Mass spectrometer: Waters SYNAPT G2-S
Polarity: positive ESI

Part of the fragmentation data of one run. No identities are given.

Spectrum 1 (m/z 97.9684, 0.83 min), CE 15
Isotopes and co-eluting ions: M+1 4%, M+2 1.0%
53.860 69
61.334 100
75.164 42
75.452 67
91.510 56
92.997 75

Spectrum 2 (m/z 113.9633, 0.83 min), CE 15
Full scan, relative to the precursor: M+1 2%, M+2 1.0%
72.937 100

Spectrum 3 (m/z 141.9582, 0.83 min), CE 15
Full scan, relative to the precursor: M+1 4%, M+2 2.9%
84.947 49
97.969 52
100.933 100

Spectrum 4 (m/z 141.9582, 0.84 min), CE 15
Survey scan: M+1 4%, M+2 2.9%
97.970 100

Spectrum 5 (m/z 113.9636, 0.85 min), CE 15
61.188 38
61.445 28
63.266 63
64.111 53
72.936 32
74.779 25
91.377 100

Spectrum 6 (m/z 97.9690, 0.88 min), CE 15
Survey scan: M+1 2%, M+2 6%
54.144 78
75.465 100
92.527 94

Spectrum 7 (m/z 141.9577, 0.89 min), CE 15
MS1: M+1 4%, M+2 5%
85.944 100
124.050 68

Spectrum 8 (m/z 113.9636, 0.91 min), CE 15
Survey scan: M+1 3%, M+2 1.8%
52.493 63
56.001 40
56.887 31
59.397 56
66.548 15
78.726 27
79.518 15
92.995 14
102.728 100

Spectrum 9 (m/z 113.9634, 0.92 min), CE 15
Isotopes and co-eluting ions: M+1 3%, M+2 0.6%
61.165 85
77.635 39
100.837 85
107.293 100

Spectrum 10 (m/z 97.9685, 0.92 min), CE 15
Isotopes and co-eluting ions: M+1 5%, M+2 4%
51.589 100
84.713 14

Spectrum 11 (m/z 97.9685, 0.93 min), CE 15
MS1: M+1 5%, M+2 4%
67.130 100

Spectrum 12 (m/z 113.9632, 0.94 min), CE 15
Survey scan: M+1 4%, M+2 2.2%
74.273 47
77.341 38
94.740 100
95.928 89
102.863 42

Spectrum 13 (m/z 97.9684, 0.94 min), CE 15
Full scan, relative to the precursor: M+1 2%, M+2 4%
80.926 100

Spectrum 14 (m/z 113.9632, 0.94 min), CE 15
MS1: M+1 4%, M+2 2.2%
72.936 91
96.961 100

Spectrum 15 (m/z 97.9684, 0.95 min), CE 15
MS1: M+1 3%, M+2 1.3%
51.853 98
68.308 71
71.090 100
85.070 48

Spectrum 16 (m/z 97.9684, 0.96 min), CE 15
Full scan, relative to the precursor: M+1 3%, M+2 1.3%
85.148 100

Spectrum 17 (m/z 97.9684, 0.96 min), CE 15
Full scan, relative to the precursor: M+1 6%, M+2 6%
52.283 70
80.249 100

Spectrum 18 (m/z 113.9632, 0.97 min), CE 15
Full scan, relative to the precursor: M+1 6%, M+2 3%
72.937 100

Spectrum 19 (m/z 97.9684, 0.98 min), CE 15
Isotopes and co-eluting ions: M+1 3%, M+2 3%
56.051 80
72.937 73
75.901 73
83.080 100

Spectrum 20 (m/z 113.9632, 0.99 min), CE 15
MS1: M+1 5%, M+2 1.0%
55.935 49
95.897 100

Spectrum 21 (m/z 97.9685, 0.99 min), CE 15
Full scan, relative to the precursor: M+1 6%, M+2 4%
56.074 39
58.318 100
71.808 95
81.033 42

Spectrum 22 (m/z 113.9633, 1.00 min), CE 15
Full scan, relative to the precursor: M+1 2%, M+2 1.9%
84.552 100

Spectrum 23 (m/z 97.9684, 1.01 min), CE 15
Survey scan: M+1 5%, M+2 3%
50.281 100
53.096 73
53.954 84
70.424 63
74.562 91
78.845 63
89.825 66

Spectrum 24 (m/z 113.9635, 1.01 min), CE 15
74.555 85
95.288 100

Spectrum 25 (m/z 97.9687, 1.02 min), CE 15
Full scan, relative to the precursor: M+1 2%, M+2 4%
50.179 42
61.958 38
64.684 40
74.371 100
87.689 86

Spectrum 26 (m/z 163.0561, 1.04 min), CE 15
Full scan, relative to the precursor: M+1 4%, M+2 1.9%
82.064 86
108.054 100
115.890 86
118.061 68

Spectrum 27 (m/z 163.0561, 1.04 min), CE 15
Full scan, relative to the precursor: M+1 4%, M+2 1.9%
62.719 100
119.590 54

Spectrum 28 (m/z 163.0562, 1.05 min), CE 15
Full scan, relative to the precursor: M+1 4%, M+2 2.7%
73.990 100
119.046 49
129.060 40
129.100 80

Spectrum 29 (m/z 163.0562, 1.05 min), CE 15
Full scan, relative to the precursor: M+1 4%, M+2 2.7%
124.053 82
133.103 100

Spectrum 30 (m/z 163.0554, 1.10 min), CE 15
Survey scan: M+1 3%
52.808 22
53.800 33
54.189 18
57.194 43
76.183 39
107.462 35
109.374 100
114.017 48
114.963 22
115.293 30
122.736 57
143.497 37
146.680 34
153.608 34
155.297 51
159.509 67

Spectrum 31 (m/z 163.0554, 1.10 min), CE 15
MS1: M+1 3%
89.599 72
130.670 100

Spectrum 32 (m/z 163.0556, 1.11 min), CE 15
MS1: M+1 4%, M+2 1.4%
94.055 35
103.102 59
120.855 95
131.110 67
140.974 48
149.060 33
152.126 100

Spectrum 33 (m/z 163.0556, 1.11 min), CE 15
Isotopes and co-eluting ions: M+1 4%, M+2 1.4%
97.506 56
114.244 21
161.180 100

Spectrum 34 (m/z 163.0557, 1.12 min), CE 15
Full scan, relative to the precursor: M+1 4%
66.688 100
77.403 48
82.628 75
84.589 60
88.191 96
89.433 44
95.880 75
157.450 56

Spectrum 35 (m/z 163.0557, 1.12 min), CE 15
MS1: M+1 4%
103.394 57
108.127 100
152.278 93

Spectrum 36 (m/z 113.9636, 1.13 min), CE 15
51.351 85
73.674 62
84.583 97
94.151 71
94.365 30
94.419 61
94.798 100
111.008 46

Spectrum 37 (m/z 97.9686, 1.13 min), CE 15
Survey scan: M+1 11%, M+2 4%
52.485 44
80.740 100

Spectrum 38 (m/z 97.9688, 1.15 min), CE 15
61.766 100

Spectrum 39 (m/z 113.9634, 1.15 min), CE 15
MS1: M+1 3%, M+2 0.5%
61.209 100
62.666 55

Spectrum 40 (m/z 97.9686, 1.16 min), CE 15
51.665 85
62.374 70
62.401 37
82.224 100
92.108 73
93.811 38

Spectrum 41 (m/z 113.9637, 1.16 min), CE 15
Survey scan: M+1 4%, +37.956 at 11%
83.319 100

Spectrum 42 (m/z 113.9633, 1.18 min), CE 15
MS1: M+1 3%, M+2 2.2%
100.851 100

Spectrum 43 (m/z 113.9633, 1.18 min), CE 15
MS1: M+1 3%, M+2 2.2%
70.229 40
111.925 100

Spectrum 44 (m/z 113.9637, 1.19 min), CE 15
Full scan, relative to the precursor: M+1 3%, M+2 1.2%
50.389 46
62.344 46
67.598 85
71.034 41
100.335 100
112.238 58

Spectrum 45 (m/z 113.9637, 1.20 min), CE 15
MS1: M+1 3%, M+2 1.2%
73.849 87
108.725 100

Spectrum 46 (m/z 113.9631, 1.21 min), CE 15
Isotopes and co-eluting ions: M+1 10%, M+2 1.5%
84.899 86
104.031 90
106.997 100
110.214 80

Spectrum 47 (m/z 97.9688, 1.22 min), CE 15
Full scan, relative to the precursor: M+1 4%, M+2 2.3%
64.044 100
77.661 81

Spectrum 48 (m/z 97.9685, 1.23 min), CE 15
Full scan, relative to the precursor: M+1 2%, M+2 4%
55.473 93
62.421 100

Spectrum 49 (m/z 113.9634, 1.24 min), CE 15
60.229 57
73.685 100

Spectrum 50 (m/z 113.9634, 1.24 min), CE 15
72.938 100

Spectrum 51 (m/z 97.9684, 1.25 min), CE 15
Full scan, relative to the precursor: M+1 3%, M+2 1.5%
69.021 100
84.020 77
89.119 47
93.867 80
95.120 77
